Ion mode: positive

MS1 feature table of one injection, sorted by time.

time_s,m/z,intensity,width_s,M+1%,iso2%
804,526.439,1.5e1,5,-,-
806,223.998,2.4e1,5,-,-
806,505.259,1.9e1,6,-,-
806,290.614,1.3e1,3,-,-
807,245.885,1.8e1,4,-,-
807,186.982,3.7e1,4,-,-
808,337.280,5.9e1,11,-,-
808,158.968,2.8e1,20,-,-
808,524.366,2.3e1,6,-,-
809,101.072,2.0e1,8,-,-
810,483.281,2.6e1,6,-,-
811,491.279,6.0e1,5,-,-
812,158.973,2.9e1,4,-,-
812,241.888,2.8e1,6,-,-
812,529.404,1.7e1,6,-,-
812,492.301,1.5e1,6,-,-
812,312.264,3.3e1,5,-,-
813,509.295,5.0e1,13,-,-
814,443.340,2.0e1,11,-,-
814,113.964,1.9e1,5,-,-
814,290.618,1.7e1,4,-,-
814,510.290,1.9e1,10,-,-
815,337.283,5.2e1,3,-,-
815,529.394,1.7e1,3,28,-
816,182.968,4.3e1,24,-,-
816,312.270,4.0e1,9,-,-
816,483.280,3.4e1,9,-,-
816,302.982,2.7e1,11,-,-
816,505.258,3.4e1,5,-,-
816,639.110,1.4e1,3,-,-
817,139.990,6.2e1,8,-,-
817,270.102,2.4e1,10,-,-
817,466.271,1.9e1,5,-,-
817,537.195,1.8e1,5,-,-
817,125.972,1.5e1,8,-,-
817,243.889,3.3e1,9,-,-
818,447.256,5.2e1,14,-,-
818,491.286,4.1e1,3,-,-
818,509.289,2.2e1,3,-,-
819,140.998,3.8e1,10,-,-
819,223.994,2.5e1,2,-,-
819,312.265,3.8e1,5,-,-
819,141.962,2.9e1,7,-,-
819,113.968,2.6e1,6,-,-
819,290.611,2.5e1,5,-,-
820,141.989,4.2e1,3,-,-
820,505.265,2.6e1,5,-,-
821,263.243,1.8e1,10,-,-
821,408.366,1.4e1,5,-,-
823,165.993,1.9e1,6,-,-
823,144.987,1.7e1,2,-,-
823,141.983,4.4e1,4,-,-
823,313.912,1.4e1,5,-,-
824,110.019,2.8e1,9,-,-
824,101.071,2.2e1,17,-,-
825,336.331,3.0e1,5,-,-
825,113.968,2.5e1,16,-,-
825,165.993,1.9e1,6,-,-
826,223.992,2.7e1,5,-,-
827,115.969,3.6e1,27,-,-
827,417.248,3.2e1,13,-,-
828,113.018,3.4e1,47,-,-
828,245.889,2.0e1,5,-,-
829,186.985,3.0e1,7,-,-
829,313.920,1.5e1,3,-,-
829,101.076,1.4e1,5,-,-
830,165.995,1.9e1,3,-,-
830,140.998,4.2e1,12,-,-
830,158.970,2.7e1,4,-,-
830,337.275,2.2e1,7,-,-
831,182.966,4.2e1,8,-,-
831,110.020,3.4e1,11,-,-
831,100.016,1.5e1,5,-,-
831,114.017,1.4e1,9,-,-
832,141.962,3.4e1,6,-,-
832,385.294,1.5e1,4,-,-
832,702.552,1.3e1,7,-,-
833,138.980,1.8e1,4,-,-
834,241.895,2.0e1,3,-,-
835,243.891,3.9e1,18,-,-
836,443.339,1.4e1,8,-,-
836,113.019,2.9e1,6,-,-
836,417.248,2.9e1,10,-,-
837,158.967,2.5e1,7,-,-
837,241.891,2.3e1,7,-,-
839,141.990,3.5e1,3,-,-
839,778.536,2.5e1,13,-,-
840,245.890,1.9e1,2,-,-
840,633.424,3.0e1,4,-,-
840,618.425,1.7e1,2,-,-
840,550.391,1.4e1,2,-,-
841,113.965,2.5e1,4,-,-
841,141.962,2.5e1,6,-,-
841,143.965,6.1e1,45,-,-
841,245.881,1.8e1,5,-,-
842,101.074,2.0e1,7,-,-
844,223.993,2.9e1,19,-,-
844,445.125,1.6e1,4,-,-
845,355.287,2.1e1,5,-,-
845,115.969,2.8e1,13,-,-
